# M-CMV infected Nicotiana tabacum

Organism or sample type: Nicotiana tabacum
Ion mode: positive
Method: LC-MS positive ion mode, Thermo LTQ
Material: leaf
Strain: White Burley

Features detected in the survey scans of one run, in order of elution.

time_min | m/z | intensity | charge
4.69 | 626.2 | 2.9e4 | 1
4.69 | 118.1 | 2.8e4 | -
4.69 | 677.1 | 1.9e4 | -
4.69 | 695.6 | 1.8e4 | -
4.69 | 363.4 | 1.8e4 | -
4.69 | 518.3 | 1.6e4 | 1
4.70 | 794.0 | 5.7e4 | 1
4.71 | 389.3 | 6.0e4 | -
4.71 | 390.3 | 3.9e4 | -
4.71 | 174.1 | 2.8e4 | -
4.71 | 411.4 | 1.9e4 | -
4.71 | 148.1 | 1.3e4 | -
4.71 | 236.1 | 3.5e4 | -
4.71 | 523.5 | 2.7e4 | -
4.71 | 479.3 | 2.6e4 | -
4.71 | 879.9 | 2.5e4 | -
4.72 | 727.6 | 2.1e4 | -
4.72 | 300.3 | 2.0e4 | -
4.72 | 545.5 | 1.5e4 | -
4.73 | 223.1 | 6.9e4 | -
4.73 | 794.3 | 4.4e4 | 1
4.73 | 295.2 | 2.3e4 | -
4.73 | 107.0 | 1.6e4 | -
4.74 | 86.4 | 6.2e4 | -
4.74 | 339.4 | 5.1e4 | -
4.74 | 338.3 | 2.6e4 | -
4.74 | 239.2 | 2.3e4 | -
4.74 | 693.5 | 1.6e4 | -
4.74 | 853.7 | 1.5e4 | -
4.74 | 476.3 | 1.5e4 | 1
4.74 | 688.4 | 2.9e4 | 1
4.74 | 886.9 | 2.2e4 | 1
4.74 | 877.8 | 1.9e4 | 1
4.74 | 317.3 | 1.7e4 | -
4.74 | 881.3 | 1.4e4 | -
4.74 | 811.9 | 1.3e4 | -
4.74 | 858.2 | 1.3e4 | -
4.75 | 501.6 | 3.6e4 | -
4.75 | 898.6 | 2.1e4 | -
4.76 | 389.3 | 2.8e4 | -
4.76 | 286.3 | 1.9e4 | -
4.76 | 843.4 | 1.6e4 | 1
4.76 | 253.2 | 1.5e4 | -
4.76 | 499.6 | 1.4e4 | -
4.76 | 520.2 | 1.4e4 | -
4.76 | 723.5 | 1.3e4 | -
4.77 | 442.1 | 2.7e4 | -
4.77 | 840.5 | 2.5e4 | 1
4.77 | 816.6 | 2.3e4 | 1
4.77 | 849.5 | 2.1e4 | -
4.77 | 803.3 | 1.8e4 | -
4.77 | 419.3 | 1.7e4 | 1
4.77 | 386.1 | 1.7e4 | -
4.77 | 214.2 | 1.6e4 | -
4.77 | 788.5 | 1.3e4 | -
4.77 | 666.5 | 1.8e4 | -
4.77 | 569.6 | 1.6e4 | -
4.77 | 447.4 | 1.5e4 | 1
4.77 | 950.3 | 1.4e4 | 1
4.78 | 263.2 | 4.6e4 | -
4.78 | 479.3 | 3.1e4 | 1
4.78 | 834.9 | 2.5e4 | -
4.78 | 567.5 | 1.9e4 | -
4.78 | 566.5 | 1.6e4 | -
4.78 | 930.1 | 1.4e4 | -
4.79 | 845.7 | 1.6e4 | -
4.79 | 130.1 | 1.3e4 | -
4.80 | 422.3 | 6.5e4 | 1
4.80 | 427.4 | 5.0e4 | -
4.80 | 894.6 | 2.4e4 | -
4.80 | 840.2 | 2.0e4 | -
4.80 | 851.2 | 4.3e4 | -
4.80 | 850.5 | 1.3e4 | -
4.81 | 851.4 | 3.6e4 | -
4.81 | 873.6 | 3.0e4 | -
4.81 | 816.2 | 2.2e4 | -
4.81 | 919.0 | 1.5e4 | -
4.81 | 726.5 | 1.4e4 | -
4.81 | 294.7 | 1.3e4 | -
4.82 | 361.4 | 3.4e4 | -
4.82 | 674.7 | 3.3e4 | -
4.82 | 340.4 | 3.1e4 | -
4.82 | 356.1 | 2.4e4 | -
4.82 | 384.4 | 2.3e4 | -
4.82 | 792.5 | 2.2e4 | 1
4.82 | 931.0 | 1.5e4 | -
4.82 | 677.4 | 1.5e4 | -
4.82 | 717.5 | 1.4e4 | -
4.82 | 688.4 | 1.3e4 | -
4.82 | 322.2 | 1.3e4 | -
4.82 | 570.4 | 1.3e4 | -
4.82 | 595.6 | 1.3e4 | -
4.82 | 293.2 | 5.8e4 | -
4.82 | 701.3 | 5.7e4 | 1
4.82 | 678.1 | 5.5e4 | -
4.82 | 227.1 | 5.5e4 | -
4.82 | 656.4 | 4.3e4 | -
4.82 | 385.3 | 3.4e4 | -
4.82 | 406.5 | 3.2e4 | -
4.82 | 710.4 | 3.1e4 | 1
4.82 | 689.2 | 2.9e4 | -
4.82 | 393.2 | 2.7e4 | -
4.82 | 321.3 | 2.6e4 | -
4.82 | 908.9 | 2.5e4 | -
4.82 | 986.4 | 2.5e4 | -
4.82 | 428.4 | 2.3e4 | -
4.82 | 671.9 | 2.2e4 | -
4.82 | 863.6 | 2.1e4 | -
4.82 | 454.2 | 2.0e4 | -
4.82 | 387.3 | 2.0e4 | -
4.82 | 708.2 | 1.7e4 | -
4.82 | 902.3 | 1.6e4 | -
4.82 | 880.6 | 1.6e4 | 1
4.82 | 382.3 | 1.6e4 | -
4.82 | 381.4 | 1.6e4 | -
4.82 | 633.5 | 1.5e4 | -
4.82 | 733.6 | 1.4e4 | -
4.82 | 766.2 | 1.4e4 | -
4.82 | 782.7 | 1.3e4 | -
4.83 | 373.3 | 5.1e4 | -
4.83 | 695.4 | 3.9e4 | -
4.83 | 628.7 | 2.7e4 | -
4.83 | 713.4 | 2.3e4 | -
4.83 | 846.7 | 1.8e4 | -
4.83 | 911.9 | 1.8e4 | -
4.83 | 723.5 | 1.8e4 | -
4.83 | 724.4 | 1.5e4 | -
4.83 | 669.5 | 1.3e4 | 1
4.83 | 383.2 | 1.3e4 | -
4.84 | 214.3 | 6.0e4 | -
4.84 | 315.2 | 3.7e4 | -
4.84 | 926.4 | 2.2e4 | -
4.84 | 316.3 | 2.0e4 | -
4.84 | 593.8 | 1.8e4 | -
4.84 | 215.2 | 1.8e4 | -
4.84 | 993.0 | 1.8e4 | 1
4.84 | 504.5 | 1.5e4 | -
4.84 | 947.2 | 1.3e4 | -
4.85 | 86.3 | 5.0e4 | -
4.85 | 272.2 | 3.2e4 | 1
4.85 | 509.1 | 3.1e4 | 1
4.85 | 927.1 | 3.0e4 | -
4.85 | 377.4 | 2.2e4 | -
4.85 | 906.3 | 1.9e4 | -
4.85 | 543.6 | 1.8e4 | -
4.85 | 265.5 | 1.6e4 | -
4.85 | 380.4 | 1.3e4 | -
4.85 | 485.4 | 1.3e4 | -
4.85 | 378.4 | 1.3e4 | -
4.85 | 235.1 | 3.5e4 | -
4.87 | 464.2 | 7.0e4 | 1
4.87 | 469.4 | 4.4e4 | 1
4.87 | 334.3 | 4.1e4 | -
4.87 | 588.3 | 2.2e4 | -
4.87 | 838.4 | 1.9e4 | -
4.87 | 129.0 | 1.9e4 | -
4.87 | 793.8 | 1.7e4 | -
4.87 | 337.8 | 1.3e4 | -
4.87 | 854.3 | 1.6e4 | -
4.87 | 259.1 | 1.5e4 | -
4.87 | 527.5 | 1.4e4 | -
4.88 | 682.7 | 1.9e4 | -
4.88 | 522.3 | 1.6e4 | -
4.88 | 927.7 | 1.6e4 | -
4.88 | 890.5 | 1.4e4 | -
4.88 | 414.9 | 1.4e4 | -
4.88 | 905.8 | 1.3e4 | -
4.89 | 250.3 | 4.0e4 | -
4.89 | 973.0 | 3.2e4 | -
4.89 | 92.2 | 2.9e4 | -
4.89 | 925.0 | 2.5e4 | -
4.89 | 908.6 | 2.2e4 | -
4.89 | 440.3 | 1.7e4 | -
4.89 | 436.4 | 1.4e4 | -
4.89 | 138.1 | 1.3e4 | -
4.89 | 299.3 | 2.8e4 | -
4.89 | 441.4 | 2.2e4 | -
4.89 | 968.8 | 2.0e4 | -
4.89 | 932.3 | 1.8e4 | -
4.89 | 872.7 | 1.6e4 | -
4.89 | 212.2 | 1.6e4 | -
4.89 | 619.6 | 1.4e4 | -
4.90 | 731.6 | 5.0e4 | 1
4.90 | 331.2 | 2.8e4 | -
4.90 | 957.7 | 1.3e4 | -
4.91 | 263.3 | 2.4e4 | -
4.91 | 727.5 | 1.9e4 | -
4.91 | 834.5 | 1.7e4 | -
4.92 | 791.5 | 5.4e4 | -
4.92 | 542.1 | 2.5e4 | -
4.92 | 179.4 | 2.3e4 | -
4.92 | 381.3 | 1.8e4 | -
4.92 | 524.4 | 1.7e4 | -
4.92 | 223.1 | 6.6e4 | -
4.92 | 322.1 | 6.3e4 | 1
4.92 | 308.1 | 3.4e4 | -
4.92 | 307.3 | 3.2e4 | -
4.92 | 408.3 | 2.4e4 | -
4.92 | 585.2 | 1.5e4 | -
4.92 | 518.2 | 1.5e4 | -
